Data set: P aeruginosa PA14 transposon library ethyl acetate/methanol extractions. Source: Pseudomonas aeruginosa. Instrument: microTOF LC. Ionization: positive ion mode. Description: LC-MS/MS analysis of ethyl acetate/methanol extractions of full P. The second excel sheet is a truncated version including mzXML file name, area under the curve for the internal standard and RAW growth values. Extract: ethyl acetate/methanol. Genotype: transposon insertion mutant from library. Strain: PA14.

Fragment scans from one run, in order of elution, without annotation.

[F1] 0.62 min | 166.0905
<peaks>
	(77.0378 147)
	(91.0542 140)
	(93.0697 120)
	(95.0481 70)
	(103.0547 999)
	(104.0578 91)
	(105.0451 144)
	(119.0718 49)
	(120.0827 908)
	(121.0841 98)
</peaks>

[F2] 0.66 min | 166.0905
<peaks>
	(77.0379 150)
	(79.0555 60)
	(91.0542 103)
	(93.0690 90)
	(95.0482 136)
	(103.0553 999)
	(104.0572 154)
	(105.0459 109)
	(120.0819 704)
	(121.0842 54)
</peaks>

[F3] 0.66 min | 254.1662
<peaks>
	(98.0597 101)
	(125.0728 121)
	(167.1179 254)
	(194.1272 91)
	(195.1132 999)
	(196.1154 139)
	(254.1664 110)
</peaks>

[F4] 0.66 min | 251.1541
<peaks>
	(110.0714 270)
	(124.0715 95)
	(125.0742 98)
	(152.1083 88)
	(167.1182 322)
	(193.1021 77)
	(194.1276 88)
	(195.1134 999)
	(217.0808 88)
	(234.9473 203)
</peaks>

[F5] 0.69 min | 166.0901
<peaks>
	(77.0370 96)
	(91.0523 251)
	(93.0681 90)
	(95.0488 187)
	(103.0548 999)
	(104.0556 147)
	(105.0443 194)
	(119.0729 58)
	(120.0820 970)
	(121.0872 131)
</peaks>

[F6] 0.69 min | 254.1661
<peaks>
	(98.0606 99)
	(99.0658 42)
	(125.0720 188)
	(167.1179 180)
	(194.1317 75)
	(195.1149 999)
	(196.1152 91)
	(254.1637 79)
</peaks>

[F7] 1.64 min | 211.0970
<peaks>
	(110.0707 340)
	(132.0699 181)
	(136.0476 170)
	(168.0710 999)
	(169.0744 308)
	(179.0537 229)
	(183.0945 478)
	(194.0864 175)
	(196.0640 734)
	(197.0634 521)
</peaks>

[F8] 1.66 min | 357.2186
<peaks>
	(70.0670 111)
	(84.0448 130)
	(86.0971 270)
	(130.0498 236)
	(147.0755 229)
	(148.0695 80)
	(227.1025 257)
	(244.1303 999)
	(245.1338 107)
	(247.1350 87)
</peaks>

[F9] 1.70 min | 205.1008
<peaks>
	(115.0570 159)
	(117.0582 268)
	(118.0652 585)
	(130.0641 210)
	(142.0659 467)
	(143.0736 585)
	(144.0807 624)
	(146.0621 999)
	(159.0871 155)
	(171.0595 243)
</peaks>

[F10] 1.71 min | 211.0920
<peaks>
	(110.0707 181)
	(118.0476 96)
	(141.0517 117)
	(154.0798 102)
	(168.0696 911)
	(169.0735 289)
	(183.0896 716)
	(184.0867 91)
	(196.0640 999)
	(197.0692 137)
</peaks>

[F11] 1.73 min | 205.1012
<peaks>
	(115.0543 264)
	(117.0563 217)
	(118.0658 999)
	(130.0650 280)
	(132.0853 211)
	(142.0660 262)
	(143.0728 789)
	(144.0792 476)
	(146.0621 825)
	(170.0618 232)
</peaks>

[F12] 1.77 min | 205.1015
<peaks>
	(115.0537 353)
	(117.0589 175)
	(118.0653 605)
	(130.0656 215)
	(142.0681 273)
	(143.0734 703)
	(144.0821 596)
	(146.0603 999)
	(159.0914 172)
	(170.0613 229)
</peaks>

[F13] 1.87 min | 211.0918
<peaks>
	(168.0688 947)
	(169.0706 171)
	(181.0792 38)
	(182.0842 67)
	(183.0928 451)
	(184.0956 60)
	(196.0640 543)
	(197.0667 81)
	(211.0884 999)
</peaks>

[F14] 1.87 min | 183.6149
<peaks>
	(83.0593 487)
	(84.0799 52)
	(86.0936 59)
	(93.0450 283)
	(108.0539 52)
	(110.0720 999)
	(111.0762 187)
	(116.0754 102)
	(182.0344 52)
</peaks>

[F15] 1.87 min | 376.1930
<peaks>
	(125.0725 305)
	(136.0776 144)
	(153.1014 374)
	(181.0944 218)
	(200.0767 236)
	(229.1547 999)
	(239.1433 446)
	(294.1789 512)
	(312.1929 954)
	(313.1863 221)
</peaks>

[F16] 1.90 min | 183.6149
<peaks>
	(70.0659 59)
	(81.0434 90)
	(82.0490 60)
	(83.0569 191)
	(86.1011 85)
	(93.0465 228)
	(110.0721 999)
	(117.0732 47)
	(138.0700 56)
	(178.1339 43)
</peaks>

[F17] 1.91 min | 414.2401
<peaks>
	(110.0725 48)
	(130.0488 147)
	(143.1179 150)
	(147.0784 513)
	(213.1255 518)
	(214.1255 62)
	(227.1002 130)
	(229.1618 50)
	(244.1302 999)
	(245.1309 106)
</peaks>

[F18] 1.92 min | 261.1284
<peaks>
	(82.0525 105)
	(95.0472 125)
	(98.0622 105)
	(107.0493 999)
	(136.0745 317)
	(154.0729 482)
	(155.0836 160)
	(170.9929 110)
	(244.1725 128)
	(261.1270 209)
</peaks>

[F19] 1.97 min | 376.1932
<peaks>
	(116.0735 291)
	(125.0673 413)
	(136.0758 383)
	(153.1081 501)
	(229.1513 999)
	(233.1316 632)
	(234.1277 344)
	(279.1383 394)
	(294.1881 291)
	(312.1932 636)
</peaks>

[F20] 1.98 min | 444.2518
<peaks>
	(70.0641 170)
	(130.0515 87)
	(147.0768 251)
	(173.1275 424)
	(215.1409 118)
	(227.1068 218)
	(230.1180 112)
	(231.0995 337)
	(244.1298 999)
	(263.1005 95)
</peaks>

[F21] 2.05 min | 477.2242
<peaks>
	(150.0564 321)
	(151.0642 497)
	(157.0981 162)
	(168.0661 194)
	(214.0536 367)
	(217.1114 171)
	(229.1560 999)
	(237.1193 254)
	(249.0933 194)
	(378.1289 257)
</peaks>

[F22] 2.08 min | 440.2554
<peaks>
	(70.0674 132)
	(183.1479 263)
	(184.1094 184)
	(195.0770 152)
	(196.0590 188)
	(211.1448 174)
	(212.1054 999)
	(213.0959 162)
	(229.1610 149)
	(230.1170 163)
</peaks>

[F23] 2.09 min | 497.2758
<peaks>
	(120.0717 87)
	(127.0875 181)
	(133.0610 116)
	(155.0815 210)
	(213.0963 181)
	(226.1492 154)
	(230.1144 999)
	(266.1189 96)
	(367.1950 100)
	(401.2071 114)
</peaks>

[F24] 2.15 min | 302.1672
<peaks>
	(70.0644 542)
	(72.0784 277)
	(136.0783 621)
	(147.0803 261)
	(148.0766 280)
	(169.1349 930)
	(197.1254 680)
	(227.1012 325)
	(233.1276 999)
	(244.1256 318)
</peaks>

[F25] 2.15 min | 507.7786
<peaks>
	(191.0863 258)
	(213.1234 260)
	(217.1223 999)
	(237.1183 202)
	(266.1266 319)
	(300.1450 197)
	(314.1708 455)
	(328.1900 233)
	(346.1521 266)
	(474.2038 191)
</peaks>

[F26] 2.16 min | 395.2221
<peaks>
	(70.0665 140)
	(98.0597 151)
	(110.0723 642)
	(155.0932 559)
	(217.1173 296)
	(221.1037 134)
	(249.1026 473)
	(266.1266 999)
	(267.1284 131)
	(346.1521 153)
</peaks>

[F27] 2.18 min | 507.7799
<peaks>
	(155.0976 144)
	(191.0810 296)
	(208.1118 150)
	(217.1194 999)
	(266.1277 401)
	(314.1736 657)
	(346.1527 239)
	(363.1769 409)
	(473.2227 138)
	(474.2111 354)
</peaks>

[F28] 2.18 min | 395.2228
<peaks>
	(110.0718 999)
	(155.0926 916)
	(181.0982 164)
	(199.1120 225)
	(217.1186 680)
	(221.1107 262)
	(249.1027 449)
	(266.1264 888)
	(328.1414 284)
	(363.1801 175)
</peaks>

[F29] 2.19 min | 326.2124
<peaks>
	(70.0652 228)
	(86.0957 240)
	(116.0714 101)
	(146.0322 173)
	(172.0438 225)
	(183.1494 759)
	(190.0280 112)
	(213.1206 178)
	(215.1417 411)
	(229.1548 999)
</peaks>

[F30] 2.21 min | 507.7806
<peaks>
	(110.0709 203)
	(155.0937 185)
	(191.0816 196)
	(217.1195 999)
	(266.1258 220)
	(314.1726 657)
	(345.1639 216)
	(346.1541 202)
	(363.1781 326)
	(474.2137 230)
</peaks>

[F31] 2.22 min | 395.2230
<peaks>
	(70.0639 449)
	(110.0719 999)
	(155.0918 658)
	(183.1503 165)
	(217.1195 735)
	(249.0979 484)
	(266.1239 936)
	(322.1766 253)
	(345.1707 176)
	(363.1949 193)
</peaks>

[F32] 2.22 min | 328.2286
<peaks>
	(70.0646 125)
	(86.0954 62)
	(169.1346 89)
	(183.1519 171)
	(208.1118 54)
	(215.1408 98)
	(229.1547 999)
	(230.1596 97)
</peaks>

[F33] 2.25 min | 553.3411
<peaks>
	(147.0774 111)
	(183.1503 84)
	(211.1449 169)
	(244.1318 999)
	(245.1344 70)
</peaks>

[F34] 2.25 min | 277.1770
<peaks>
	(70.0642 915)
	(86.0981 249)
	(147.0742 219)
	(151.1215 227)
	(169.1360 520)
	(183.1494 999)
	(211.1448 653)
	(227.1059 376)
	(244.1299 300)
	(264.2093 263)
</peaks>

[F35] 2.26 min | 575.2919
<peaks>
	(120.0831 318)
	(217.1335 752)
	(218.1355 231)
	(226.1199 400)
	(245.1310 516)
	(323.1693 240)
	(331.1636 601)
	(428.2146 999)
	(447.2589 296)
	(530.2916 234)
</peaks>

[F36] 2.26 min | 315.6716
<peaks>
	(84.0800 228)
	(112.1132 131)
	(153.1030 139)
	(155.1198 325)
	(201.1237 179)
	(217.1423 129)
	(227.1265 203)
	(244.1712 188)
	(300.1751 999)
	(301.1785 164)
</peaks>

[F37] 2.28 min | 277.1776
<peaks>
	(70.0648 526)
	(84.0439 294)
	(86.0966 499)
	(130.0498 209)
	(147.0757 251)
	(169.1331 438)
	(183.1533 999)
	(211.1485 491)
	(227.1005 312)
	(244.1313 155)
</peaks>

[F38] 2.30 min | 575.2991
<peaks>
	(86.0965 132)
	(120.0820 237)
	(198.1242 150)
	(217.1333 740)
	(226.1195 370)
	(245.1292 511)
	(331.1638 554)
	(428.2125 999)
	(429.2149 280)
	(575.3027 161)
</peaks>

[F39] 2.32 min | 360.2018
<peaks>
	(104.0535 81)
	(120.0837 152)
	(181.0959 93)
	(182.1034 76)
	(183.1456 67)
	(217.1319 128)
	(229.1573 999)
	(230.1617 130)
	(247.1220 121)
	(263.1371 104)
</peaks>

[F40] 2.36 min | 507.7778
<peaks>
	(110.0710 297)
	(155.0947 283)
	(191.0819 247)
	(199.1067 244)
	(217.1191 999)
	(314.1690 738)
	(363.1775 308)
	(364.1829 236)
	(474.2121 265)
	(475.2267 218)
</peaks>

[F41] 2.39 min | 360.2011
<peaks>
	(70.0650 119)
	(104.0535 119)
	(181.0981 70)
	(183.1502 45)
	(229.1569 999)
	(230.1579 160)
</peaks>

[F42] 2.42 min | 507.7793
<peaks>
	(120.0799 168)
	(191.0800 176)
	(217.1184 999)
	(246.1303 185)
	(266.1252 368)
	(314.1703 812)
	(328.1608 298)
	(363.1743 480)
	(392.1548 193)
	(474.2093 419)
</peaks>

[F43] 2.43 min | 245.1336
<peaks>
	(104.0565 78)
	(105.0732 82)
	(120.0806 234)
	(154.0739 999)
	(155.0846 147)
	(161.0724 57)
	(172.1154 139)
	(199.1270 75)
	(217.1410 85)
	(227.1014 65)
</peaks>

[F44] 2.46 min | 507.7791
<peaks>
	(70.0648 248)
	(110.0720 265)
	(181.0986 321)
	(208.1105 254)
	(217.1203 999)
	(314.1709 476)
	(345.1685 300)
	(363.1741 254)
	(473.2187 275)
	(474.2106 421)
</peaks>

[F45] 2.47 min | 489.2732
<peaks>
	(116.0724 175)
	(136.0766 403)
	(183.1501 584)
	(211.1449 790)
	(233.1283 999)
	(245.1257 195)
	(261.1247 582)
	(262.1267 279)
	(279.1372 495)
	(376.1848 264)
</peaks>

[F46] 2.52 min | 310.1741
<peaks>
	(70.0658 188)
	(84.0790 174)
	(120.0810 509)
	(129.1008 135)
	(130.0871 257)
	(147.1136 462)
	(217.1343 362)
	(226.1570 145)
	(244.1665 999)
	(300.1732 177)
</peaks>

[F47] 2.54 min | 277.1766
<peaks>
	(70.0650 368)
	(86.0973 670)
	(87.1004 368)
	(167.0835 999)
	(183.1508 636)
	(184.1123 570)
	(195.0791 528)
	(196.0617 471)
	(212.1044 808)
	(229.1535 406)
</peaks>

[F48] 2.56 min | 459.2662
<peaks>
	(70.0650 55)
	(98.0596 79)
	(169.1338 335)
	(195.1111 75)
	(197.1317 104)
	(229.1519 68)
	(263.1403 999)
	(264.1438 126)
	(360.1933 564)
	(361.1941 147)
</peaks>

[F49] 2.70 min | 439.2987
<peaks>
	(70.0646 80)
	(86.0959 104)
	(116.0718 125)
	(183.1506 967)
	(184.1520 73)
	(211.1456 999)
	(212.1465 80)
	(229.1557 209)
	(324.2288 52)
	(326.2072 117)
</peaks>

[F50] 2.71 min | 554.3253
<peaks>
	(200.1353 163)
	(211.1417 213)
	(229.1562 908)
	(230.1528 254)
	(326.2069 999)
	(327.2122 219)
	(344.1747 202)
	(360.1942 151)
	(439.1944 184)
	(552.2689 192)
</peaks>

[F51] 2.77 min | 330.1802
<peaks>
	(70.0642 239)
	(120.0807 607)
	(141.1013 500)
	(152.0924 260)
	(169.0997 999)
	(217.1308 762)
	(227.1033 263)
	(245.1370 246)
	(270.1597 478)
	(298.1586 511)
</peaks>

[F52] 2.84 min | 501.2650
<peaks>
	(120.0785 244)
	(136.0788 264)
	(156.0774 216)
	(183.0945 357)
	(183.1476 268)
	(184.0830 350)
	(229.0985 724)
	(230.1117 999)
	(318.1572 223)
	(337.2225 333)
</peaks>

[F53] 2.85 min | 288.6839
<peaks>
	(70.0612 189)
	(110.0715 999)
	(116.0736 161)
	(178.1349 421)
	(179.1364 154)
	(206.1364 154)
	(223.1538 515)
	(224.1621 130)
	(251.1592 231)
	(252.1492 122)
</peaks>

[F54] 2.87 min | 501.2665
<peaks>
	(155.0818 403)
	(183.1525 315)
	(213.0867 329)
	(217.1357 278)
	(230.1149 999)
	(231.1172 269)
	(233.1286 306)
	(252.1328 270)
	(261.1255 305)
	(337.2235 541)
</peaks>

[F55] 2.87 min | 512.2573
<peaks>
	(136.0749 999)
	(217.1345 527)
	(218.1350 320)
	(230.1160 588)
	(233.1263 495)
	(252.1017 233)
	(261.1187 265)
	(337.2264 423)
	(359.2080 230)
	(394.2023 268)
</peaks>

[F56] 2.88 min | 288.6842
<peaks>
	(70.0646 151)
	(110.0716 999)
	(111.0710 95)
	(116.0698 183)
	(138.0689 81)
	(178.1346 462)
	(206.1291 122)
	(223.1557 529)
	(224.1573 144)
	(251.1504 172)
</peaks>

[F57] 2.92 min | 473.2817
<peaks>
	(71.0671 103)
	(143.1030 103)
	(183.0934 148)
	(211.1396 130)
	(217.1345 450)
	(225.1078 125)
	(229.1573 999)
	(245.1349 180)
	(263.1527 101)
	(392.4829 106)
</peaks>

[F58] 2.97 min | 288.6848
<peaks>
	(70.0652 108)
	(93.0441 78)
	(95.0603 122)
	(110.0722 999)
	(116.0704 153)
	(178.1355 438)
	(206.1351 68)
	(223.1563 444)
	(224.1591 60)
	(251.1537 167)
</peaks>

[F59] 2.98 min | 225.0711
<peaks>
	(152.0526 243)
	(155.0624 49)
	(170.0646 101)
	(171.0597 68)
	(179.0604 999)
	(180.0661 194)
	(181.0756 88)
	(197.0752 115)
	(207.0583 390)
	(208.0600 79)
</peaks>

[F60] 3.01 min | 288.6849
<peaks>
	(70.0652 70)
	(83.0606 93)
	(110.0719 999)
	(111.0744 58)
	(116.0747 202)
	(178.1349 673)
	(179.1366 90)
	(223.1543 576)
	(224.1599 75)
	(251.1492 145)
</peaks>

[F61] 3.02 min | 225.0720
<peaks>
	(152.0453 114)
	(153.0496 52)
	(178.0318 96)
	(179.0599 999)
	(180.0653 179)
	(181.0701 94)
	(197.0704 85)
	(207.0584 639)
	(208.0574 186)
</peaks>

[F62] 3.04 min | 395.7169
<peaks>
	(70.0645 350)
	(136.0767 999)
	(155.0780 260)
	(217.1324 950)
	(229.1541 583)
	(233.1273 415)
	(245.1336 560)
	(257.1266 277)
	(261.1237 617)
	(390.1798 310)
</peaks>

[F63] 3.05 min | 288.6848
<peaks>
	(70.0647 129)
	(95.0597 84)
	(110.0720 999)
	(111.0729 99)
	(116.0710 204)
	(178.1343 369)
	(179.1345 102)
	(206.1315 102)
	(223.1562 503)
	(251.1509 221)
</peaks>

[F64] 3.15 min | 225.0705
<peaks>
	(147.0646 72)
	(152.0524 171)
	(171.0512 152)
	(179.0607 999)
	(180.0617 360)
	(181.9311 82)
	(195.1002 104)
	(197.0689 80)
	(207.0597 641)
	(208.0577 226)
</peaks>

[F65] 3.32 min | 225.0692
<peaks>
	(120.0436 56)
	(152.0518 95)
	(153.0488 45)
	(179.0620 999)
	(180.0641 363)
	(197.0694 63)
	(207.0575 357)
	(208.0556 113)
	(225.0676 188)
</peaks>

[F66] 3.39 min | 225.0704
<peaks>
	(152.0512 115)
	(171.0572 47)
	(179.0608 999)
	(180.0630 135)
	(197.0681 70)
	(207.0571 381)
	(208.0596 40)
</peaks>

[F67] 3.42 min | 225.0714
<peaks>
	(152.0504 91)
	(179.0620 999)
	(180.0641 151)
	(197.0726 54)
	(207.0573 330)
	(208.0608 42)
	(225.0676 82)
</peaks>

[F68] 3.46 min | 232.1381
<peaks>
	(158.0616 114)
	(159.0680 999)
	(160.0748 152)
	(162.0533 291)
	(172.0755 225)
	(175.0623 183)
	(184.0782 76)
	(186.0934 327)
	(187.0954 148)
	(232.1346 730)
</peaks>

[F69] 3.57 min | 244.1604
<peaks>
	(146.0592 317)
	(159.0672 979)
	(173.0828 337)
	(184.0760 999)
	(185.0839 794)
	(186.0582 489)
	(198.0940 251)
	(212.1090 390)
	(213.1077 245)
	(242.1587 357)
</peaks>

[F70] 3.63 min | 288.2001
<peaks>
	(159.0693 718)
	(160.0676 378)
	(162.0566 310)
	(172.0779 209)
	(175.0638 363)
	(184.0785 438)
	(185.0748 198)
	(198.0888 284)
	(270.1840 475)
	(286.1768 999)
</peaks>

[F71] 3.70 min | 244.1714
<peaks>
	(159.0677 365)
	(160.0807 50)
	(170.0434 40)
	(172.0767 190)
	(175.0636 94)
	(184.0752 181)
	(186.0915 73)
	(188.0714 41)
	(242.1448 90)
	(244.1686 999)
</peaks>

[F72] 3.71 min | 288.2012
<peaks>
	(159.0677 999)
	(175.0657 653)
	(183.0671 294)
	(184.0747 276)
	(186.0576 473)
	(188.0730 394)
	(198.0907 425)
	(199.0928 587)
	(270.1830 465)
	(286.1780 789)
</peaks>

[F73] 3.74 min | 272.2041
<peaks>
	(159.0678 246)
	(160.0723 128)
	(168.0864 116)
	(172.0775 249)
	(175.0619 139)
	(184.0759 404)
	(185.0813 234)
	(186.0810 81)
	(270.1882 605)
	(272.2009 999)
</peaks>

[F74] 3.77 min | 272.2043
<peaks>
	(159.0694 308)
	(172.0741 246)
	(173.0828 55)
	(175.0709 75)
	(184.0744 197)
	(185.0835 79)
	(186.0963 85)
	(198.0940 94)
	(270.1855 501)
	(272.2007 999)
</peaks>

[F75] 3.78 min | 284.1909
<peaks>
	(156.0880 380)
	(158.0612 274)
	(162.0527 373)
	(172.0780 324)
	(180.0787 267)
	(183.0733 338)
	(184.0745 514)
	(185.0815 471)
	(198.0940 999)
	(202.0924 359)
</peaks>

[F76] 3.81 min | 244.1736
<peaks>
	(130.0654 72)
	(146.0629 52)
	(159.0692 383)
	(172.0761 309)
	(173.0799 65)
	(184.0768 170)
	(185.0825 46)
	(186.0535 50)
	(242.1526 99)
	(244.1716 999)
</peaks>

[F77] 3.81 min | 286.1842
<peaks>
	(159.0701 999)
	(172.0767 612)
	(175.0636 265)
	(176.0725 245)
	(184.0739 853)
	(185.0789 241)
	(186.0551 722)
	(198.0908 434)
	(270.1837 241)
	(286.1822 995)
</peaks>

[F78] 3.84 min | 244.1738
<peaks>
	(130.0631 63)
	(158.0636 69)
	(159.0671 383)
	(172.0762 209)
	(173.0807 124)
	(175.0633 44)
	(184.0777 148)
	(185.0860 65)
	(242.1535 79)
	(244.1702 999)
</peaks>

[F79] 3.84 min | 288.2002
<peaks>
	(159.0677 600)
	(160.0756 190)
	(172.0763 220)
	(175.0651 195)
	(184.0743 423)
	(185.0779 147)
	(198.0917 371)
	(270.1866 999)
	(271.1867 212)
	(286.1824 529)
</peaks>

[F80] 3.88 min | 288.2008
<peaks>
	(159.0682 470)
	(160.0742 120)
	(172.0735 136)
	(175.0614 172)
	(184.0775 151)
	(185.0845 78)
	(198.0949 99)
	(270.1869 999)
	(271.1887 137)
	(286.1841 146)
</peaks>

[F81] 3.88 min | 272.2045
<peaks>
	(158.0641 73)
	(159.0693 468)
	(160.0707 71)
	(172.0749 336)
	(173.0826 127)
	(184.0768 564)
	(185.0806 201)
	(186.0873 102)
	(270.1852 491)
	(272.2011 999)
</peaks>

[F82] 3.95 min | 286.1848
<peaks>
	(146.0617 334)
	(159.0690 468)
	(160.0701 304)
	(162.0552 228)
	(172.0692 187)
	(175.0623 508)
	(183.0711 187)
	(184.0773 999)
	(186.0625 316)
	(198.0913 708)
</peaks>

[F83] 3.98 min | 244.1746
<peaks>
	(158.0593 24)
	(159.0687 331)
	(160.0722 46)
	(172.0766 164)
	(173.0830 58)
	(184.0764 24)
	(186.0589 16)
	(242.1539 17)
	(244.1716 999)
</peaks>

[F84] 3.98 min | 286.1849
<peaks>
	(159.0697 999)
	(160.0758 308)
	(172.0751 337)
	(175.0603 395)
	(184.0758 669)
	(185.0848 365)
	(186.0548 362)
	(188.0689 275)
	(198.0928 817)
	(226.1223 430)
</peaks>

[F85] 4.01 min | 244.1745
<peaks>
	(146.0536 23)
	(159.0677 308)
	(160.0708 116)
	(172.0762 197)
	(173.0851 40)
	(175.0624 32)
	(184.0763 43)
	(186.0562 70)
	(242.1578 26)
	(244.1706 999)
</peaks>

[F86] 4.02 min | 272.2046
<peaks>
	(159.0683 260)
	(172.0752 264)
	(173.0813 81)
	(175.0642 41)
	(184.0755 327)
	(185.0845 130)
	(186.0925 58)
	(188.0715 36)
	(270.1848 416)
	(272.2017 999)
</peaks>

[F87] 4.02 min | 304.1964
<peaks>
	(158.0626 112)
	(159.0686 206)
	(160.0733 100)
	(175.0672 69)
	(176.0708 75)
	(184.0744 115)
	(198.0919 130)
	(212.1008 71)
	(286.1805 999)
	(287.1815 222)
</peaks>

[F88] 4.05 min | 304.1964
<peaks>
	(158.0573 126)
	(159.0695 174)
	(174.0574 89)
	(175.0612 106)
	(176.0709 149)
	(184.0746 103)
	(188.0751 84)
	(198.0921 155)
	(286.1808 999)
	(287.1838 210)
</peaks>

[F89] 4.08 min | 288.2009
<peaks>
	(158.0601 355)
	(159.0689 660)
	(160.0719 337)
	(172.0775 298)
	(174.0569 184)
	(175.0636 389)
	(184.0772 378)
	(188.0708 312)
	(198.0940 451)
	(286.1814 999)
</peaks>

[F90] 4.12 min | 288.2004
<peaks>
	(146.0596 77)
	(158.0612 93)
	(159.0684 264)
	(172.0751 98)
	(175.0645 126)
	(184.0749 151)
	(188.0725 83)
	(198.0934 77)
	(286.1833 307)
	(288.1987 999)
</peaks>

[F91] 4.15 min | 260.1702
<peaks>
	(146.0612 75)
	(147.0686 79)
	(159.0682 62)
	(162.0554 20)
	(172.0764 21)
	(175.0640 424)
	(176.0677 71)
	(186.0880 22)
	(188.0717 103)
	(260.1667 999)
</peaks>

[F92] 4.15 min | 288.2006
<peaks>
	(146.0602 59)
	(159.0690 187)
	(162.0555 89)
	(172.0775 79)
	(175.0630 227)
	(184.0764 126)
	(185.0813 84)
	(198.0925 144)
	(286.1840 258)
	(288.1987 999)
</peaks>

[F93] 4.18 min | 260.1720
<peaks>
	(146.0612 98)
	(147.0694 124)
	(175.0654 654)
	(176.0684 73)
	(188.0726 112)
	(189.0781 42)
	(260.1689 999)
</peaks>

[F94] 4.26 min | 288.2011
<peaks>
	(158.0582 183)
	(159.0679 589)
	(162.0542 322)
	(172.0759 212)
	(175.0624 436)
	(184.0757 462)
	(188.0701 243)
	(198.0919 449)
	(212.1063 206)
	(286.1813 999)
</peaks>

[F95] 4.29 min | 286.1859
<peaks>
	(146.0601 241)
	(158.0607 218)
	(159.0688 999)
	(162.0532 377)
	(172.0771 288)
	(175.0639 536)
	(176.0711 251)
	(184.0759 775)
	(188.0709 291)
	(198.0918 643)
</peaks>

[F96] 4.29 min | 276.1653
<peaks>
	(147.0689 102)
	(159.0697 144)
	(160.0685 82)
	(172.0715 121)
	(175.0638 390)
	(176.0663 116)
	(188.0727 175)
	(202.0967 67)
	(273.2054 95)
	(274.1816 999)
</peaks>

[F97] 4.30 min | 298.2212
<peaks>
	(153.1240 59)
	(159.0714 190)
	(160.0747 162)
	(172.0763 78)
	(183.0676 59)
	(186.0838 85)
	(196.0717 60)
	(210.0914 93)
	(214.1138 64)
	(298.2172 999)
</peaks>

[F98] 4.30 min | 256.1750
<peaks>
	(147.0673 130)
	(159.0685 894)
	(172.0786 344)
	(175.0658 613)
	(184.0744 286)
	(186.0530 999)
	(188.0723 252)
	(200.0750 120)
	(202.0881 207)
	(252.9532 139)
</peaks>

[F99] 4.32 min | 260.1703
<peaks>
	(146.0609 223)
	(147.0679 191)
	(175.0637 999)
	(176.0671 163)
	(186.0559 201)
	(188.0713 182)
	(189.0769 75)
	(258.1546 117)
</peaks>

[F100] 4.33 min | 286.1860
<peaks>
	(158.0614 244)
	(159.0686 999)
	(162.0567 283)
	(172.0772 413)
	(175.0636 514)
	(183.0687 263)
	(184.0769 988)
	(185.0822 281)
	(188.0702 276)
	(198.0920 902)
</peaks>
